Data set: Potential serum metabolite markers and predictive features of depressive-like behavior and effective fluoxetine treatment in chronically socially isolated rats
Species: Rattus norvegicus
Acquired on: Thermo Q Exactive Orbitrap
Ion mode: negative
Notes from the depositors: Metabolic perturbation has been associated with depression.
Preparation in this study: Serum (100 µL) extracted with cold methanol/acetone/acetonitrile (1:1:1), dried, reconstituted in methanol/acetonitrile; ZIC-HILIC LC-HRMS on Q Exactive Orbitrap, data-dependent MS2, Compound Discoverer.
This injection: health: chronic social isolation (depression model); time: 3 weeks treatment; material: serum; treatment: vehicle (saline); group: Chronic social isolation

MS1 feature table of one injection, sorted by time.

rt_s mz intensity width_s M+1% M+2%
212 126.937 6.7e5 19 - -
212 103.041 6.5e5 16 7 -
212 199.073 6.0e5 13 - -
212 325.093 6.0e5 13 - -
212 225.088 5.9e5 13 - -
212 161.046 5.8e5 16 - -
212 89.022 5.5e5 16 - -
212 284.969 5.4e5 13 - -
212 89.028 5.0e5 19 - -
215 189.041 5.9e7 13 8 1
215 194.046 3.7e7 13 9 1
215 242.013 1.4e7 13 9 4
215 275.023 3.7e6 16 12 4
215 216.973 1.6e6 16 - -
215 389.099 1.5e6 10 - -
215 150.057 1.5e6 13 - -
215 129.021 1.4e6 13 - -
215 210.008 1.1e6 13 - -
215 174.018 1.1e6 13 - -
215 100.005 7.4e5 13 - -
215 162.057 5.4e5 16 21 53
219 89.025 5.2e7 19 2 1
219 61.988 6.0e6 13 - -
228 146.047 3.9e6 13 5 -
228 188.057 8.8e5 16 7 -
232 89.025 2.4e7 13 - -
232 382.256 2.8e6 13 15 -
235 354.225 6.6e6 13 14 -
235 187.043 1.2e6 23 6 -
235 124.985 5.6e5 13 - -
238 61.988 1.4e7 10 0 2
238 247.063 5.4e5 33 10 2
238 217.053 4.8e5 43 8 -
241 61.988 2.2e7 13 0 1
245 61.988 2.6e7 10 0 1
245 146.967 9.0e5 23 - -
245 194.050 6.4e5 26 - -
248 61.988 2.5e7 10 0 1
248 175.026 1.0e6 20 - -
255 258.992 1.9e6 20 8 4
255 147.031 9.4e5 49 6 1
258 119.036 1.6e6 30 4 -
261 498.290 2.7e6 20 28 3
264 216.982 2.0e6 20 7 5
264 145.078 6.0e5 16 8 -
268 90.028 8.1e5 13 - -
268 327.072 8.0e5 16 15 2
281 212.003 3.1e7 20 9 4
281 425.012 1.2e6 20 17 8
281 672.075 6.5e5 17 32 15
284 231.992 1.1e6 20 6 4
294 174.042 9.7e5 20 7 -
294 90.028 7.8e5 24 - -
304 89.025 2.4e7 40 0 -
304 254.982 1.3e7 23 6 4
308 175.026 1.2e6 80 7 -
311 187.073 1.4e6 20 8 1
311 281.055 1.2e6 17 10 30
311 245.078 8.6e5 17 9 1
311 291.083 6.1e5 17 13 -
311 308.074 5.6e5 17 10 2
318 185.013 8.0e5 20 4 4
321 105.020 1.5e6 77 4 -
324 87.009 1.1e6 17 - -
328 227.998 1.1e6 20 9 3
331 243.062 6.9e6 17 10 1
331 279.039 5.7e6 20 9 30
331 289.068 3.1e6 17 11 2
331 306.058 2.3e6 20 9 2
331 222.992 1.6e6 20 6 4
331 333.094 7.4e5 17 14 3
331 90.028 5.7e5 20 - -
334 61.988 1.2e6 17 - -
341 239.998 3.5e6 20 9 4
341 180.035 1.5e6 20 6 4
345 90.028 7.8e5 23 - -
348 514.284 1.0e6 17 29 3
348 87.009 1.0e6 20 - -
348 326.125 8.3e5 20 16 2
348 119.036 5.9e5 37 - -
355 512.268 1.4e6 17 27 -
358 89.025 2.6e7 47 - -
358 145.078 3.4e6 13 10 -
361 217.083 1.8e6 17 10 1
361 87.009 1.1e6 44 - -
361 473.145 9.0e5 10 24 -
368 292.140 2.7e6 20 13 2
368 355.136 8.4e5 24 13 3
368 234.008 5.6e5 14 - -
371 119.036 4.7e5 20 - -
375 61.988 1.7e6 34 - -
378 89.025 2.6e7 20 - -
378 349.114 1.1e6 13 15 -
378 232.976 7.0e5 17 - -
385 188.987 1.9e6 13 6 4
388 514.284 1.9e6 17 29 3
388 149.047 1.7e6 17 5 -
395 417.119 3.8e6 13 23 3
395 236.049 7.0e5 16 13 31
398 209.067 1.6e7 13 8 1
398 199.039 9.3e6 13 6 32
398 61.988 4.1e6 20 - -
398 105.020 1.4e6 26 - -
398 226.057 1.4e6 13 6 3
398 87.009 1.2e6 96 - -
398 253.093 9.5e5 13 10 -
398 218.997 8.5e5 10 - -
398 213.977 6.4e5 13 - -
398 133.015 4.8e5 43 4 -
405 89.025 2.8e7 20 - -
411 140.988 8.7e5 17 - -
411 748.529 7.3e5 10 47 -
415 750.545 5.9e5 14 44 -
418 885.551 2.4e6 13 51 15
418 514.284 2.2e6 13 28 3
418 338.088 8.3e5 13 16 -
421 213.977 3.6e6 14 17 -
421 857.519 1.5e6 14 48 28
421 766.540 5.0e5 14 44 14
421 173.998 4.9e5 14 18 -
425 240.019 1.3e6 14 - -
425 833.519 1.1e6 14 45 19
425 90.028 9.4e5 14 - -
428 742.540 5.7e5 14 49 21
428 714.509 5.3e5 10 40 -
435 90.028 9.9e5 13 - -
435 105.020 6.6e5 37 - -
438 258.008 5.9e5 13 - -
448 166.019 5.5e6 13 4 4
448 171.078 5.1e5 20 7 -
451 457.236 1.2e6 20 26 4
451 810.529 6.9e5 13 50 15
455 205.979 6.3e6 16 17 -
455 412.964 8.7e5 13 16 -
455 250.739 7.6e5 20 - -
455 166.001 6.1e5 16 14 -
455 206.977 5.4e5 16 19 -
455 252.737 4.8e5 20 - -
458 91.004 9.3e5 83 - -
458 230.988 8.1e5 10 5 92
458 197.067 5.3e5 13 - -
458 151.062 5.0e5 13 7 -
458 433.236 4.8e5 20 22 -
461 294.689 6.6e6 16 3 98
461 375.605 2.7e6 16 2 -
461 292.691 2.2e6 16 8 -
461 373.607 2.0e6 16 - -
461 222.765 8.9e5 20 - -
461 224.763 6.6e5 20 - -
461 371.609 5.0e5 16 - -
465 80.917 3.7e7 16 - -
465 78.919 3.6e7 16 - -
465 89.025 3.5e7 50 3 -
465 177.870 3.3e6 10 - -
465 160.844 3.2e6 10 - -
465 298.684 2.4e6 13 3 10
465 179.868 1.8e6 10 - -
465 175.872 1.6e6 10 - -
465 162.842 1.6e6 10 - -
465 158.846 1.6e6 10 - -
465 274.822 1.1e6 10 - -
465 276.820 1.0e6 10 - -
465 300.009 6.7e5 13 9 92
465 182.826 5.8e5 13 - -
465 391.666 5.3e5 10 - -
465 389.669 5.1e5 10 - -
471 287.008 6.8e5 13 - -
474 124.993 1.2e7 17 - -
474 460.284 2.5e6 10 - -
474 336.073 1.0e6 13 17 -
474 152.003 6.3e5 17 - -
474 126.988 5.3e5 10 - -
478 500.278 4.8e6 13 26 -
478 619.289 1.5e6 13 33 7
478 283.068 1.4e6 10 - -
478 524.278 5.4e5 13 33 -
481 480.310 1.7e7 13 26 4
481 478.294 5.9e6 13 24 -
481 476.278 4.8e6 10 23 -
481 599.320 4.1e6 13 30 6
481 274.003 1.6e6 13 10 4
481 466.294 5.9e5 10 27 -
484 452.279 1.5e7 14 24 4
484 243.062 4.0e6 10 10 -
484 571.289 1.4e6 14 29 7
484 283.078 1.3e6 10 - -
484 256.059 9.4e5 10 - -
484 132.869 6.0e5 17 - -
484 450.263 5.6e5 14 - -
488 89.025 3.6e7 20 3 -
488 464.314 1.5e6 14 - -
488 171.115 6.2e5 10 - -
488 160.843 5.5e5 10 - -
495 854.592 1.5e6 14 52 18
495 852.576 7.1e5 14 48 -
495 850.561 5.8e5 14 - -
498 826.562 4.6e6 14 47 25
502 544.268 3.7e6 20 29 4
502 830.592 2.0e6 17 47 16
505 164.073 1.3e7 10 - -
